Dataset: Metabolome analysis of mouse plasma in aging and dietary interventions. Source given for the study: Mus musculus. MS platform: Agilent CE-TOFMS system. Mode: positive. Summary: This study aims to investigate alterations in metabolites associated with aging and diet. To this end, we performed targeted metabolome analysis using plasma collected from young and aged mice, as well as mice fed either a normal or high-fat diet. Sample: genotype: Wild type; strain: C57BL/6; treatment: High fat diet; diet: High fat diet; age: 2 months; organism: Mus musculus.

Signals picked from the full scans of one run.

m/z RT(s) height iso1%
165.008 1254 2.6e3 -
223.102 1255 2.4e3 -
67.379 1255 2.4e3 -
66.206 1256 9.5e3 -
65.738 1256 1.4e4 -
162.990 1256 3.8e3 -
203.078 1256 3.0e3 -
117.010 1257 2.7e3 -
116.986 1258 4.3e3 -
66.771 1258 3.7e3 -
67.162 1258 3.4e3 -
66.973 1258 3.1e3 -
67.185 1258 3.2e3 -
251.073 1258 2.8e3 -
65.748 1259 1.3e4 -
101.009 1259 2.8e3 -
55.037 1260 9.9e3 -
66.230 1260 8.1e3 -
67.323 1260 2.4e3 -
297.238 1261 3.1e3 -
129.029 1262 1.2e4 -
65.715 1264 1.4e4 -
64.812 1264 2.3e3 -
101.012 1264 2.6e3 -
223.107 1265 2.3e3 -
65.789 1266 1.2e4 -
64.018 1266 2.9e3 -
165.015 1266 2.7e3 -
66.160 1266 1.3e4 -
66.024 1267 8.9e3 -
311.254 1269 4.4e3 -
201.112 1269 2.5e3 -
443.342 1270 3.8e3 -
162.995 1270 3.7e3 -
93.051 1271 4.0e3 -
66.296 1272 6.6e3 -
67.280 1272 2.7e3 -
68.020 1273 4.1e3 -
97.172 1274 4.8e3 -
66.483 1274 5.3e3 -
67.025 1274 3.0e3 -
67.408 1274 2.6e3 -
64.979 1275 2.7e3 -
162.990 1277 4.1e3 -
152.047 1277 3.5e3 -
66.709 1278 4.1e3 -
66.427 1278 5.4e3 -
129.029 1279 1.1e4 -
55.037 1280 1.0e4 -
51.106 1280 2.5e3 -
355.287 1281 5.4e3 -
165.008 1281 2.5e3 -
67.030 1282 3.2e3 -
93.050 1282 4.1e3 -
83.149 1282 2.5e3 -
66.568 1283 4.7e3 -
311.260 1283 4.4e3 -
68.071 1283 2.9e3 -
487.358 1284 2.9e3 -
267.234 1285 2.3e3 -
385.297 1286 2.4e3 -
68.016 1286 3.5e3 -
87.081 1286 2.7e3 -
68.079 1287 2.8e3 -
66.295 1288 7.3e3 -
162.990 1288 3.6e3 -
64.019 1288 2.6e3 -
223.102 1288 2.3e3 -
66.160 1289 1.3e4 -
182.033 1289 2.7e3 -
67.294 1289 2.6e3 -
66.766 1290 3.6e3 -
67.162 1290 3.5e3 -
67.021 1290 3.4e3 -
64.979 1291 2.7e3 -
65.986 1292 8.9e3 -
413.330 1292 3.0e3 -
97.202 1292 2.3e3 -
183.215 1292 2.3e3 -
311.254 1292 5.0e3 -
162.995 1294 4.1e3 -
101.013 1294 2.7e3 -
182.038 1294 2.8e3 -
251.073 1295 2.4e3 -
135.028 1296 3.7e3 -
55.037 1297 1.0e4 -
66.314 1297 6.8e3 -
151.094 1297 5.1e3 -
66.521 1297 4.9e3 -
129.032 1298 1.1e4 -
64.016 1298 2.7e3 -
66.253 1299 7.8e3 -
251.079 1300 2.7e3 -
66.606 1301 4.8e3 -
487.359 1302 2.9e3 -
69.056 1302 8.5e3 -
64.019 1302 2.6e3 -
68.020 1303 4.1e3 -
66.465 1304 5.1e3 -
68.998 1306 5.7e3 -
487.366 1306 2.7e3 -
267.228 1306 2.3e3 -
51.106 1306 2.4e3 -
182.033 1308 3.0e3 -
311.260 1308 4.6e3 -
162.990 1308 3.9e3 -
64.951 1309 2.4e3 -
66.160 1310 1.3e4 -
65.967 1310 9.1e3 -
66.634 1310 4.7e3 -
67.375 1310 2.5e3 -
93.053 1311 3.2e3 -
67.238 1311 3.0e3 -
65.864 1312 1.1e4 -
68.019 1312 4.0e3 -
311.254 1314 4.2e3 -
65.911 1315 9.9e3 -
107.072 1315 3.5e3 -
116.996 1316 4.8e3 -
165.008 1316 3.2e3 -
311.260 1316 4.1e3 -
87.081 1316 2.8e3 -
101.009 1316 2.7e3 -
66.389 1319 6.1e3 -
64.984 1320 2.5e3 -
182.032 1322 3.4e3 -
116.991 1322 5.2e3 -
311.254 1322 4.5e3 -
162.990 1322 3.9e3 -
125.039 1323 2.9e3 -
67.025 1324 3.1e3 -
107.072 1325 3.3e3 -
67.451 1326 2.3e3 -
68.076 1327 2.7e3 -
93.050 1328 4.0e3 -
101.010 1328 2.8e3 -
67.370 1328 2.3e3 -
413.323 1328 3.8e3 -
487.358 1328 2.9e3 -
64.019 1329 2.9e3 -
385.290 1330 2.6e3 -
67.209 1331 3.0e3 -
64.975 1332 2.7e3 -
107.069 1332 3.8e3 -
67.021 1332 3.2e3 -
83.149 1332 2.7e3 -
311.254 1333 4.5e3 -
297.238 1333 2.7e3 22
66.286 1334 7.1e3 -
67.370 1335 2.4e3 -
66.160 1336 1.3e4 -
68.022 1336 3.9e3 -
66.851 1336 3.6e3 -
55.037 1336 9.9e3 -
67.190 1336 3.2e3 -
155.031 1337 1.2e4 -
93.052 1337 3.5e3 -
66.531 1338 4.9e3 -
66.253 1338 7.5e3 -
487.365 1340 3.1e3 -
129.033 1340 1.1e4 -
97.212 1342 2.4e3 -
66.710 1342 4.1e3 -
311.254 1343 4.5e3 -
66.399 1344 5.8e3 -
67.025 1344 3.2e3 -
66.006 1344 8.8e3 -
162.995 1344 3.8e3 -
116.996 1345 5.2e3 -
182.032 1345 3.2e3 -
165.008 1345 2.9e3 -
101.012 1345 2.8e3 -
68.017 1346 4.0e3 -
66.700 1346 3.9e3 -
66.343 1346 6.1e3 -
66.361 1347 6.6e3 -
83.149 1347 2.4e3 -
66.559 1348 4.7e3 -
67.389 1348 2.6e3 -
107.072 1349 3.6e3 -
183.215 1350 2.4e3 -
65.700 1350 1.5e4 -
68.023 1350 3.9e3 -
101.009 1351 2.5e3 -
165.014 1352 2.5e3 -
487.365 1354 2.9e3 -
183.215 1354 2.3e3 -
251.079 1355 2.4e3 -
311.254 1356 4.4e3 -
65.921 1356 9.6e3 -
55.037 1357 1.1e4 -
66.634 1357 4.5e3 -
66.992 1358 3.2e3 -
355.280 1359 6.2e3 -
65.864 1361 1.1e4 -
116.996 1361 4.7e3 -
267.234 1361 2.4e3 -
162.995 1362 3.5e3 -
66.347 1364 6.3e3 -
66.662 1364 4.2e3 -
66.690 1364 4.1e3 -
182.032 1364 2.9e3 -
64.018 1364 2.7e3 -
97.171 1364 4.2e3 -
152.051 1364 3.3e3 -
101.009 1365 2.8e3 -
64.980 1365 2.6e3 -
66.399 1366 5.8e3 -
107.069 1366 4.2e3 14
413.323 1366 3.6e3 -
93.053 1366 3.3e3 -
413.330 1366 3.2e3 -
67.021 1368 3.2e3 -
66.333 1368 6.6e3 -
125.039 1369 2.7e3 -
93.050 1370 4.1e3 -
165.008 1370 2.5e3 -
107.072 1372 4.0e3 -
487.365 1372 2.9e3 -
385.290 1373 2.9e3 -
162.990 1374 3.5e3 -
83.149 1374 2.6e3 -
67.474 1374 2.3e3 -
251.073 1375 2.7e3 -
66.672 1376 4.3e3 -
116.986 1376 4.6e3 -
66.427 1377 5.3e3 -
101.009 1380 2.6e3 -
311.254 1380 4.6e3 -
107.072 1380 3.2e3 -
165.015 1381 2.8e3 -
67.030 1382 3.1e3 -
66.024 1383 8.8e3 -
66.399 1384 6.0e3 -
67.137 1384 4.1e3 -
66.230 1385 7.9e3 -
487.358 1386 3.2e3 -
68.998 1386 5.9e3 -
297.245 1386 2.7e3 -
165.008 1386 2.6e3 -
69.000 1387 5.4e3 -
66.690 1389 4.2e3 -
162.995 1390 3.8e3 -
311.260 1394 4.2e3 -
66.813 1394 3.5e3 -
487.365 1394 3.0e3 -
66.794 1395 3.9e3 -
165.014 1395 2.9e3 -
66.874 1396 3.5e3 -
66.324 1396 6.4e3 -
66.399 1396 5.8e3 -
65.902 1397 9.7e3 -
68.018 1398 4.0e3 -
251.080 1399 2.5e3 -
93.051 1400 3.9e3 -
164.984 1400 2.6e3 -
116.996 1400 5.1e3 -
135.028 1400 3.9e3 -
101.012 1400 2.9e3 -
67.309 1400 2.6e3 -
165.007 1401 2.7e3 -
66.160 1403 1.3e4 -
311.254 1403 4.5e3 -
66.747 1404 4.0e3 -
83.149 1404 2.7e3 -
311.260 1406 4.1e3 -
66.860 1406 3.5e3 -
297.238 1406 2.6e3 -
64.980 1406 2.6e3 -
129.029 1406 1.0e4 -
223.108 1407 2.3e3 -
182.038 1408 3.3e3 -
66.230 1409 8.0e3 -
67.313 1409 2.4e3 -
66.479 1410 5.3e3 -
65.968 1411 8.8e3 -
161.059 1411 4.5e3 -
66.874 1411 3.6e3 -
385.290 1411 2.5e3 -
66.455 1413 5.4e3 -
129.033 1414 1.0e4 -
67.242 1414 2.8e3 -
64.989 1414 2.6e3 -
55.037 1415 1.0e4 -
66.347 1415 6.2e3 -
66.277 1416 7.0e3 -
152.047 1416 3.7e3 -
107.072 1416 3.4e3 -
67.394 1416 2.5e3 -
66.160 1417 1.2e4 -
68.021 1417 4.0e3 -
101.009 1418 2.8e3 -
64.017 1418 2.7e3 -
487.357 1418 2.6e3 -
297.238 1420 2.7e3 -
182.032 1421 2.9e3 -
311.254 1423 4.6e3 -
107.069 1423 3.5e3 -
65.893 1424 1.0e4 -
355.287 1424 5.7e3 -
385.290 1424 2.4e3 -
67.256 1426 2.7e3 -
87.081 1427 2.7e3 -
65.836 1428 1.2e4 -
129.029 1429 9.9e3 -
66.936 1429 3.1e3 -
66.296 1430 6.6e3 -
182.038 1430 2.9e3 -
83.149 1430 2.6e3 -
66.521 1431 5.0e3 -
66.160 1432 1.3e4 -
162.990 1432 4.0e3 -
66.973 1432 3.3e3 -
487.365 1432 3.2e3 -
125.039 1433 2.8e3 -
251.073 1434 2.7e3 -
297.239 1434 2.6e3 -
68.997 1434 5.6e3 -
267.234 1436 2.3e3 -
129.033 1438 1.1e4 -
68.019 1438 4.1e3 -
101.012 1438 2.9e3 -
69.000 1440 5.0e3 -
66.766 1440 3.8e3 -
87.084 1440 2.6e3 -
413.323 1441 3.9e3 -
66.653 1442 4.3e3 -
59.050 1442 2.6e3 -
311.260 1443 4.5e3 -
355.281 1444 5.8e3 -
66.926 1444 3.1e3 -
67.030 1444 3.0e3 -
487.358 1445 2.8e3 26
385.290 1446 2.5e3 -
182.033 1447 3.4e3 -
165.008 1447 2.7e3 -
125.043 1448 2.3e3 -
116.996 1448 4.9e3 -
137.032 1448 2.9e3 -
83.149 1448 2.5e3 -
66.028 1449 8.6e3 -
355.287 1450 5.6e3 -
66.837 1450 3.4e3 -
67.413 1450 2.4e3 -
68.022 1450 3.8e3 -
65.940 1452 9.5e3 -
64.019 1452 2.5e3 -
93.051 1453 4.1e3 -
67.025 1453 3.1e3 -
97.216 1454 2.3e3 -
68.019 1454 4.2e3 -
355.281 1455 6.3e3 -
67.171 1456 3.4e3 -
65.920 1458 9.8e3 -
297.245 1458 2.5e3 -
66.230 1459 8.0e3 -
385.290 1459 2.7e3 -
66.253 1460 7.4e3 -
101.009 1461 2.6e3 -
223.102 1462 2.3e3 -
66.019 1462 8.4e3 -
116.996 1462 4.9e3 -
311.254 1462 4.4e3 -
219.060 1462 3.8e3 -
67.285 1462 2.7e3 -
51.106 1463 2.3e3 -
487.358 1465 3.0e3 -
101.012 1467 2.8e3 -
68.071 1467 2.6e3 -
66.512 1468 5.0e3 -
66.775 1468 3.9e3 -
93.050 1468 3.9e3 -
66.634 1468 4.2e3 -
67.195 1468 3.0e3 -
297.245 1468 2.4e3 -
162.990 1470 4.6e3 -
164.984 1470 2.3e3 -
182.038 1470 2.9e3 -
67.304 1470 2.6e3 -
65.883 1471 1.1e4 -
83.149 1471 2.7e3 -
64.942 1474 2.4e3 -
64.018 1476 3.0e3 -
66.230 1476 7.9e3 -
66.521 1478 4.9e3 -
311.254 1478 4.6e3 -
165.015 1478 2.7e3 -
83.149 1478 2.5e3 -
297.245 1479 2.6e3 -
68.997 1480 5.6e3 -
67.030 1480 3.0e3 -
197.229 1481 2.5e3 -
68.019 1482 4.2e3 -
66.728 1482 4.0e3 -
66.160 1484 1.3e4 -
97.173 1484 3.5e3 -
125.039 1484 3.0e3 -
297.238 1484 2.9e3 -
107.069 1484 3.4e3 -
64.018 1484 2.6e3 -
